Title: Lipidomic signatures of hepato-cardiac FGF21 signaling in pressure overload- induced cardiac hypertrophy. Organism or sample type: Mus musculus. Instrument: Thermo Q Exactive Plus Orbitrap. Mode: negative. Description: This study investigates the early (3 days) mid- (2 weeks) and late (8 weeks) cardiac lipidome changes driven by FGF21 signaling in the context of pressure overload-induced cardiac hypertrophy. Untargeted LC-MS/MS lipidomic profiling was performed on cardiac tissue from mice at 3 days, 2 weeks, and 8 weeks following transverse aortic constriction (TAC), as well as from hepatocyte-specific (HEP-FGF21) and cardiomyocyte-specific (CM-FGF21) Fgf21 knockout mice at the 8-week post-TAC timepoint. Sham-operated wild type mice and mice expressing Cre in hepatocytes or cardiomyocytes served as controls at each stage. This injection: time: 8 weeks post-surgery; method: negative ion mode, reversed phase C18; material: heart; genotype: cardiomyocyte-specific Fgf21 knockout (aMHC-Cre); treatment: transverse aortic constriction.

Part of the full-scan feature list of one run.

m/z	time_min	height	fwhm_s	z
238.9322	15.84	6.4e4	17	-
673.4824	15.86	9.3e4	79	-
308.9982	15.86	7.9e4	42	-
1455.0167	15.86	6.6e4	7	-
175.0503	15.88	7.6e4	57	-
215.0820	15.88	6.3e4	3	-
515.0520	15.88	6.0e4	33	-
507.0287	15.88	5.8e4	21	-
465.0181	15.90	8.9e4	137	-
379.2696	15.90	6.1e4	17	-
289.0119	15.91	7.2e4	66	-
169.0071	15.91	6.0e4	36	-
591.0480	15.92	7.7e4	98	-
537.0183	15.93	6.2e4	69	-
159.9777	15.93	6.1e4	57	-
499.0408	15.95	6.2e4	20	-
473.0049	15.96	6.0e4	8	-
182.9865	15.98	8.1e4	256	-
367.0041	15.98	7.6e4	31	-
477.0381	15.98	6.5e4	13	-
230.9878	15.98	6.4e4	18	-
303.0075	15.98	5.8e4	61	-
240.8251	15.99	2.0e5	151	-
483.0089	15.99	6.7e4	152	-
629.0626	15.99	5.8e4	27	-
205.8771	16.01	3.8e5	12	-
219.8748	16.01	3.7e5	10	-
204.8782	16.01	3.5e5	7	-
186.1126	16.01	3.5e5	78	-
201.8791	16.01	3.3e5	7	-
180.8551	16.01	3.3e5	13	-
173.8813	16.01	3.0e5	6	-
161.9125	16.01	2.9e5	7	-
165.8362	16.01	2.7e5	7	-
163.8392	16.01	2.7e5	7	-
203.8774	16.01	2.3e5	7	-
181.8562	16.01	2.1e5	7	-
172.8292	16.01	2.0e5	7	-
199.8503	16.01	2.0e5	43	-
336.8564	16.01	1.8e5	135	-
249.8920	16.01	1.6e5	7	-
218.8752	16.01	1.5e5	10	-
218.8773	16.01	1.5e5	38	-
242.9058	16.01	1.5e5	39	-
330.8576	16.01	1.4e5	7	-
177.9075	16.01	1.3e5	5	-
250.9948	16.01	1.2e5	83	-
189.8605	16.01	1.2e5	7	-
234.8197	16.01	1.1e5	6	-
220.8725	16.01	1.1e5	6	-
258.9009	16.01	1.0e5	7	-
237.8675	16.01	1.0e5	10	-
185.9103	16.01	9.5e4	5	-
338.8582	16.01	9.4e4	7	-
236.8686	16.01	9.1e4	7	-
332.8560	16.01	8.4e4	49	-
191.8575	16.01	7.9e4	5	-
233.8695	16.01	7.4e4	24	-
247.8989	16.01	7.4e4	15	-
230.1031	16.01	6.0e4	12	-
176.8584	16.03	4.0e5	36	-
197.8514	16.03	4.0e5	7	-
246.8237	16.03	3.5e5	155	-
195.8544	16.03	3.2e5	10	-
179.8561	16.03	2.9e5	11	-
209.8799	16.03	2.6e5	7	-
168.8351	16.03	2.6e5	9	-
178.8554	16.03	2.2e5	7	-
184.8577	16.03	2.0e5	12	-
206.8784	16.03	1.9e5	18	-
209.9484	16.03	1.4e5	13	-
242.8234	16.03	1.4e5	61	-
333.8567	16.03	1.3e5	76	-
153.8674	16.03	1.3e5	7	-
201.8582	16.03	1.2e5	57	-
199.8482	16.03	1.1e5	6	-
216.8479	16.03	1.1e5	16	-
339.0089	16.03	1.1e5	128	-
194.8526	16.03	9.9e4	6	-
214.0980	16.03	9.8e4	36	-
167.8333	16.03	9.4e4	6	-
201.8472	16.03	8.9e4	8	-
172.8309	16.03	8.7e4	7	-
155.8644	16.03	8.4e4	7	-
382.1315	16.03	8.4e4	9	-
222.8737	16.03	7.0e4	11	-
224.8707	16.03	6.6e4	6	-
332.9985	16.03	6.4e4	96	-
225.9262	16.03	6.4e4	9	-
197.9056	16.03	6.3e4	16	-
238.8688	16.03	6.0e4	5	-
565.0128	16.03	5.9e4	8	-
212.8451	16.04	1.6e5	36	-
583.0402	16.04	7.4e4	151	-
1002.8518	16.04	6.5e4	6	-
237.1243	16.04	6.0e4	40	-
976.8363	16.07	1.2e5	3	-
591.0284	16.07	5.8e4	24	-
158.8919	16.11	2.3e5	4	-
230.9883	16.11	8.5e4	9	-
